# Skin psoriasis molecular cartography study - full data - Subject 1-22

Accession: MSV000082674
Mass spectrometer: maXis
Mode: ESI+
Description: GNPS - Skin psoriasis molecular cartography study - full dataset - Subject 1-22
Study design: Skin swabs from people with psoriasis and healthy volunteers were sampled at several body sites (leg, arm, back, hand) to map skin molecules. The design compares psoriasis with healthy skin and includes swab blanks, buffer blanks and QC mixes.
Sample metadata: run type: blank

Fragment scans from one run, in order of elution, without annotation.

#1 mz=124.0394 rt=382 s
#m/z	rel_int
124.087	100
124.044	14
124.384	5
123.096	5

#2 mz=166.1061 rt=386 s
#m/z	rel_int
124.079	100
126.134	62
162.002	43
125.068	40
107.945	24

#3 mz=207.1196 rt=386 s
#m/z	rel_int
207.123	100
165.113	31
186.017	17
151.115	17
122.088	5

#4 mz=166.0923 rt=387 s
#m/z	rel_int
124.086	100
143.996	33
120.085	32
125.070	30

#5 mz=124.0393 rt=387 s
#m/z	rel_int
124.035	100
81.067	36
102.970	34

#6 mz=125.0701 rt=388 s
#m/z	rel_int
125.071	100
97.073	39

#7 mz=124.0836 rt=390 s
#m/z	rel_int
124.086	100
124.038	15
123.089	8

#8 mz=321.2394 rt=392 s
#m/z	rel_int
321.239	100
254.170	18
261.113	14
264.037	13
319.289	12
264.120	11
241.949	10
249.182	9
319.229	8
285.212	4

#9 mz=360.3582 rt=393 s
#m/z	rel_int
360.360	100
119.087	47
240.269	24
173.117	9
210.919	9
327.269	9
341.298	8
321.125	8
299.280	7
323.255	7

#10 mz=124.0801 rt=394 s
#m/z	rel_int
124.086	100
124.036	22
123.088	5

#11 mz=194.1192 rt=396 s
#m/z	rel_int
194.117	100
178.093	18
167.068	16
177.071	11

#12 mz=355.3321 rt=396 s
#m/z	rel_int
331.303	100
332.312	36
99.063	19
355.334	16
253.285	14
315.055	13
104.079	13
159.118	13
172.040	12
298.026	11

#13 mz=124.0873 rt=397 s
#m/z	rel_int
124.087	100
124.036	30
123.082	8
124.235	2

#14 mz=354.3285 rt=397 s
#m/z	rel_int
332.304	100
331.305	91
113.076	73
79.007	52
349.319	50
177.138	49
147.084	46
294.157	45
330.280	45
181.195	41

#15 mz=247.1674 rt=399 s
#m/z	rel_int
247.168	100
205.132	27
194.007	25
187.009	24
206.143	22
148.087	21
175.082	21
123.039	17

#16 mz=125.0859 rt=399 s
#m/z	rel_int
125.081	100
124.088	100
125.038	18
124.035	13

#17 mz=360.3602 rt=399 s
#m/z	rel_int
360.356	100
268.300	19
119.087	10
240.286	8
91.052	6
165.165	6
179.188	5
323.283	5
189.117	4
290.891	3

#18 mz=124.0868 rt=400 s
#m/z	rel_int
124.086	100
107.061	11

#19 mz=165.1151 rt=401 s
#m/z	rel_int
124.089	100
165.115	92
84.960	46
89.058	43
149.087	43
122.021	35
82.069	34

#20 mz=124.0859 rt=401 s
#m/z	rel_int
124.088	100
115.962	5

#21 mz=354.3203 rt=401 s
#m/z	rel_int
354.322	100
331.303	99
117.072	30
332.309	23
313.293	17
314.291	17
113.074	15
295.276	12
99.048	11
129.071	10

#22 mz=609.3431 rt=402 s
#m/z	rel_int
609.343	100
267.155	11
435.354	11
295.174	8
125.064	8
359.267	8
289.237	7
207.105	7
279.196	7
195.141	7

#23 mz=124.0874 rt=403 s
#m/z	rel_int
124.087	100
124.038	16
123.090	10
124.235	2
124.543	2

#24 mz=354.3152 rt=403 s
#m/z	rel_int
331.303	100
354.316	92
332.303	20
313.288	15
257.109	10
319.189	9
149.106	9
223.073	9
313.214	9
230.043	8

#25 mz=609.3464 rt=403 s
#m/z	rel_int
609.343	100
405.265	13
179.103	12
263.155	11
354.249	10
494.341	10
573.472	10
277.220	9
309.164	9
453.322	9

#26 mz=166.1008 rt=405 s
#m/z	rel_int
166.097	100
124.082	31
125.066	21

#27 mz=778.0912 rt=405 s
#m/z	rel_int
693.987	100
694.994	33
736.041	31
778.101	30
561.969	29
358.935	27
228.049	26
415.258	24
215.162	24
401.234	22

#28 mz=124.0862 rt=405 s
#m/z	rel_int
124.086	100
124.037	26
124.203	1

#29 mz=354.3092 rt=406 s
#m/z	rel_int
331.302	100
332.303	36
349.310	16
313.287	13
251.270	10
295.267	9
303.224	7
230.137	7
95.018	7
289.215	6

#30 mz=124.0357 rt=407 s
#m/z	rel_int
124.088	100
124.037	46
123.092	5

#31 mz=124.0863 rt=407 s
#m/z	rel_int
124.087	100
124.036	27
123.092	8

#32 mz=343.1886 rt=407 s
#m/z	rel_int
343.185	100
341.276	25
234.159	13
193.107	12
268.186	12
98.105	11
214.111	11
209.188	8
245.137	8
307.258	8

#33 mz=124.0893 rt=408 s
#m/z	rel_int
124.088	100
124.040	25
123.065	10

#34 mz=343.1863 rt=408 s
#m/z	rel_int
343.185	100
325.234	23
236.249	19
252.976	18
260.986	16
281.226	12
292.716	12
306.294	11
334.222	11
244.108	10

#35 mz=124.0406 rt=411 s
#m/z	rel_int
124.039	100
97.070	7

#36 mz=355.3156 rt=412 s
#m/z	rel_int
331.302	100
332.306	65
95.014	22
313.292	22
131.087	10
350.311	10
272.056	9
349.314	9
250.801	9
164.932	8

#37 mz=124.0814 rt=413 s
#m/z	rel_int
108.047	100
106.029	27

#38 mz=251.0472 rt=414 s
#m/z	rel_int
251.047	100
217.198	9
99.079	9
249.136	9
233.034	7
235.207	7
191.119	6
210.957	5
155.102	4
209.124	4

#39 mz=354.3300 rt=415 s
#m/z	rel_int
331.301	100
332.304	42
313.289	35
299.276	9
315.293	8
295.251	7
309.298	7
97.097	7
155.069	7
181.189	6

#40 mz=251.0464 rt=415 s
#m/z	rel_int
251.048	100
233.042	16
207.159	11
233.124	10
165.142	8
195.108	6

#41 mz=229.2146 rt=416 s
#m/z	rel_int
229.218	100
188.088	23
125.097	20
189.105	14
109.049	8
156.068	4

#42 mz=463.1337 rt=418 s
#m/z	rel_int
223.062	100
299.062	94
297.082	74
298.087	37
371.107	28
283.024	25
224.064	25
225.041	22
405.142	17
269.984	17

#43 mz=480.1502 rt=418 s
#m/z	rel_int
223.063	100
298.083	74
297.081	63
371.102	44
299.076	36
477.313	35
300.069	34
281.052	34
355.085	33
207.029	30

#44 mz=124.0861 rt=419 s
#m/z	rel_int
124.088	100
113.967	6

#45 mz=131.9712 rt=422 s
#m/z	rel_int
86.098	100

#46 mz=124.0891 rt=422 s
#m/z	rel_int
124.086	100
120.964	4

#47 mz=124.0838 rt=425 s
#m/z	rel_int
124.089	100
124.038	31

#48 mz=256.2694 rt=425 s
#m/z	rel_int
139.072	100
165.091	78
107.084	71

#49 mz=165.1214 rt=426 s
#m/z	rel_int
106.067	100
124.088	69

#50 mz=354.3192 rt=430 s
#m/z	rel_int
331.303	100
354.320	88
332.301	15
95.018	10
99.064	10
113.076	9
147.084	8
119.072	8
313.291	7
131.088	7

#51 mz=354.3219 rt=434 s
#m/z	rel_int
331.305	100
354.318	79
332.309	33
349.313	15
313.292	11
131.087	8
161.097	8
314.290	7
147.084	7
333.291	6

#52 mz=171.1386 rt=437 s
#m/z	rel_int
171.135	100
130.065	18
167.977	5

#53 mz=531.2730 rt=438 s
#m/z	rel_int
119.087	100
531.273	29
247.164	21
421.256	18
211.125	18
123.118	15
133.081	15
176.082	14
237.162	14
353.214	13

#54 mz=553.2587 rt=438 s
#m/z	rel_int
551.353	100
216.922	67
413.188	67
133.095	62
198.858	60
265.163	60
282.949	60
368.193	45
122.936	44
299.062	42

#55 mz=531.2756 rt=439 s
#m/z	rel_int
119.085	100
531.275	35
263.120	20
236.138	15
136.082	14
397.199	13
437.337	13
237.165	13
261.141	13
115.075	12

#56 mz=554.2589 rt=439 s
#m/z	rel_int
554.255	100
277.253	26
151.147	24
179.015	22
184.969	22
407.296	22
409.009	20
456.359	19
495.418	18
397.330	16

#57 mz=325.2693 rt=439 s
#m/z	rel_int
325.266	100
285.277	25
111.117	21
180.871	17
310.312	15
290.266	14
121.101	12
290.094	10
177.166	7

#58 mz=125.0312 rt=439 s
#m/z	rel_int
125.030	100
116.973	26

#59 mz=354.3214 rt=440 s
#m/z	rel_int
354.319	100
331.305	74
332.304	22
349.312	10
313.295	8
147.082	7
101.041	6
239.193	6
111.116	6
131.090	6

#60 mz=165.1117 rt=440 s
#m/z	rel_int
165.112	100
124.082	45
125.069	33
80.951	30
103.076	28
149.081	24
